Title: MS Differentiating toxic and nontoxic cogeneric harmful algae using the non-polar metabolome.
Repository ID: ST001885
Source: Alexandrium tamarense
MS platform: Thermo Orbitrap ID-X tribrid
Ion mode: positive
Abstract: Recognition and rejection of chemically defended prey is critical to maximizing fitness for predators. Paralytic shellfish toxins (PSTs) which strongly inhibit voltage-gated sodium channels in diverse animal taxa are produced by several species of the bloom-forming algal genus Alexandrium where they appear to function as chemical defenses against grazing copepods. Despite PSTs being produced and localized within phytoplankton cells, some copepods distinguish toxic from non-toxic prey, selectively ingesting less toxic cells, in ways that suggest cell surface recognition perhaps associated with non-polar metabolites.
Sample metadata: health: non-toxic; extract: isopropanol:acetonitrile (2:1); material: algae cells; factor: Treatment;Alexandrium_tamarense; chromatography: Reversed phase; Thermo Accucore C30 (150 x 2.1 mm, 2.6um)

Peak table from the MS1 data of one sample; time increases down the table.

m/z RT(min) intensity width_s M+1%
388.212 1.54 1.2e6 3 21
752.473 1.54 6.9e5 7 46
700.455 1.54 3.9e5 3 -
513.306 1.55 2.3e6 3 28
1047.586 1.55 1.8e6 2 53
259.206 1.55 1.4e6 3 18
333.242 1.55 7.9e5 3 21
1042.631 1.55 5.9e5 3 77
241.195 1.55 4.5e5 3 -
163.075 1.55 4.0e5 3 -
303.196 1.55 7.8e5 4 21
589.313 1.55 5.6e5 3 26
348.253 1.55 5.3e5 4 -
267.172 1.56 1.6e6 3 15
562.359 1.56 1.2e6 3 29
996.623 1.56 5.5e5 3 54
646.326 1.57 7.3e5 4 37
790.589 1.57 5.8e5 3 37
923.678 1.57 5.3e5 2 53
365.269 1.57 4.9e5 3 -
484.324 1.58 2.9e6 3 25
907.698 1.58 2.4e6 3 68
400.306 1.58 1.5e6 4 23
929.680 1.58 8.8e5 4 60
476.358 1.58 7.5e5 3 23
332.331 1.60 2.4e6 3 24
355.224 1.61 4.0e5 3 -
316.321 1.62 2.5e6 4 20
662.390 1.62 4.6e5 4 31
546.364 1.63 1.2e6 6 29
584.356 1.63 7.9e5 3 32
428.337 1.64 2.8e6 3 25
309.206 1.64 2.3e6 3 21
341.232 1.64 1.8e6 3 21
337.237 1.64 1.6e6 2 20
277.180 1.64 1.1e6 3 22
708.411 1.64 1.1e6 3 56
358.259 1.64 6.8e5 3 21
442.353 1.65 1.9e6 3 27
472.340 1.65 1.1e6 3 23
680.379 1.65 1.0e6 4 -
363.214 1.65 7.1e5 3 18
514.387 1.65 4.8e5 3 33
574.395 1.65 4.7e5 3 31
299.162 1.66 9.3e5 3 12
840.568 1.66 9.2e5 3 42
814.521 1.66 8.8e5 3 45
819.476 1.66 6.4e5 3 47
556.406 1.66 4.1e5 3 32
421.233 1.67 2.3e6 3 21
796.542 1.67 1.5e6 3 42
443.288 1.67 6.7e5 3 27
487.351 1.67 4.3e5 4 -
512.379 1.67 4.2e5 3 25
752.516 1.67 1.8e6 3 43
994.537 1.67 7.0e5 7 51
868.469 1.67 6.8e5 4 54
708.489 1.68 2.4e6 4 42
205.086 1.68 1.3e6 3 16
354.984 1.68 1.2e6 3 -
301.141 1.68 1.0e6 3 15
704.516 1.68 4.6e5 4 52
324.217 1.68 4.1e5 3 -
848.631 1.68 4.0e5 3 54
664.463 1.69 2.8e6 4 34
620.437 1.70 2.8e6 3 36
660.489 1.70 1.1e6 3 37
576.410 1.71 3.0e6 3 37
616.463 1.71 2.7e6 3 33
1145.722 1.71 7.4e5 2 76
347.219 1.71 4.3e5 3 -
1123.740 1.72 2.6e6 2 63
532.384 1.72 2.5e6 3 24
488.358 1.73 2.9e6 3 22
377.269 1.73 1.4e6 3 21
489.340 1.73 1.0e6 3 24
649.229 1.73 8.4e5 3 49
472.363 1.73 6.1e5 4 -
996.553 1.73 5.2e5 13 77
910.547 1.73 4.6e5 3 44
173.449 1.73 4.6e5 7 -
533.366 1.73 4.4e5 3 -
493.314 1.73 4.3e5 3 -
468.389 1.74 3.3e6 4 20
444.332 1.74 1.6e6 4 26
445.314 1.74 1.6e6 3 -
646.395 1.74 1.2e6 7 27
400.306 1.74 1.1e6 3 -
512.416 1.74 9.6e5 5 32
423.332 1.74 9.0e5 3 -
561.304 1.74 8.4e5 4 -
356.280 1.74 7.3e5 3 -
428.337 1.74 6.2e5 4 37
584.379 1.74 6.1e5 3 33
467.302 1.74 5.2e5 3 -
685.500 1.74 4.5e5 3 -
408.368 1.74 4.2e5 4 -
401.287 1.75 2.1e6 4 21
409.274 1.75 7.6e5 3 24
452.395 1.75 5.2e5 4 -
173.448 1.75 5.0e5 4 -
674.446 1.75 4.7e5 3 -
495.333 1.75 3.9e5 3 41
325.358 1.76 2.8e6 3 25
713.282 1.76 1.8e6 4 46
343.253 1.76 8.2e5 4 41
596.343 1.76 8.0e5 3 36
422.384 1.76 7.9e5 3 -
674.426 1.76 7.2e5 3 52
466.410 1.76 4.8e5 3 -
784.463 1.76 3.9e5 4 -
291.253 1.77 3.8e6 3 22
308.280 1.77 1.6e6 3 19
357.261 1.77 1.1e6 4 25
520.384 1.77 8.1e5 4 -
532.348 1.77 7.4e5 4 -
313.235 1.77 5.6e5 3 -
384.311 1.77 4.5e5 6 -
592.373 1.78 4.9e5 3 -
752.473 1.78 4.5e5 8 63
418.353 1.78 6.7e5 4 33
598.395 1.78 5.1e5 6 -
332.316 1.78 4.8e5 5 22
556.442 1.78 4.7e5 4 27
664.384 1.79 2.1e6 10 44
708.411 1.79 1.9e6 4 42
680.425 1.79 6.2e5 3 24
636.399 1.79 5.4e5 3 35
906.672 1.79 4.3e5 4 45
669.340 1.79 4.0e5 7 -
476.358 1.80 2.3e6 3 27
482.332 1.80 1.1e6 3 24
680.379 1.80 9.6e5 7 46
514.374 1.80 6.4e5 4 33
487.288 1.80 5.1e5 3 21
303.253 1.80 5.0e5 3 20
590.400 1.81 4.3e5 4 62
544.363 1.82 1.6e6 4 37
546.374 1.82 6.9e5 4 40
709.356 1.82 5.7e5 4 40
524.361 1.82 5.6e5 3 58
568.387 1.82 5.3e5 4 52
1074.714 1.82 4.1e5 4 52
1030.688 1.83 6.8e5 3 50
1012.547 1.83 4.6e5 18 -
698.426 1.83 4.3e5 7 51
746.526 1.83 4.1e5 3 47
564.389 1.84 1.7e6 3 31
986.662 1.84 7.9e5 3 74
326.378 1.84 7.5e5 3 19
702.500 1.84 7.4e5 3 38
502.348 1.84 6.4e5 4 61
658.474 1.85 1.4e6 3 41
942.636 1.85 1.2e6 3 53
679.276 1.85 8.3e5 3 35
480.335 1.85 6.5e5 3 60
574.326 1.85 5.6e5 3 24
614.447 1.86 2.5e6 3 29
284.331 1.86 2.4e6 3 20
448.291 1.86 1.9e6 3 25
898.610 1.86 1.8e6 3 50
343.332 1.86 1.2e6 3 22
298.274 1.86 8.9e5 5 23
403.233 1.86 8.5e5 3 21
280.264 1.86 8.4e5 3 17
837.440 1.86 4.9e5 5 46
395.277 1.86 4.8e5 5 -
458.322 1.86 4.2e5 3 47
425.215 1.86 3.8e5 3 -
570.421 1.87 3.0e6 3 34
810.558 1.87 2.8e6 3 47
854.584 1.87 2.2e6 4 44
360.362 1.87 5.4e5 3 -
526.395 1.88 3.2e6 3 28
766.531 1.89 3.5e6 3 41
683.423 1.89 6.6e5 3 31
711.372 1.89 6.5e5 4 39
706.416 1.89 5.2e5 4 35
614.426 1.89 4.8e5 6 43
510.400 1.89 4.0e5 3 26
482.369 1.90 1.8e6 3 27
512.356 1.90 1.2e6 3 36
832.484 1.90 9.1e5 19 46
487.324 1.90 4.3e5 3 -
466.374 1.90 4.1e5 4 -
701.246 1.90 1.1e6 2 36
626.426 1.90 7.5e5 3 36
663.170 1.90 4.3e5 3 -
422.348 1.90 4.0e5 6 -
582.364 1.91 7.9e5 3 33
542.426 1.91 4.9e5 3 -
428.337 1.91 4.2e5 6 35
355.284 1.91 4.1e5 7 -
365.247 1.92 2.5e6 3 28
474.358 1.92 1.7e6 3 33
908.500 1.92 7.5e5 3 50
714.458 1.92 5.0e5 7 73
1265.374 1.92 4.6e5 3 97
438.342 1.93 1.1e6 5 26
604.406 1.93 7.2e5 3 29
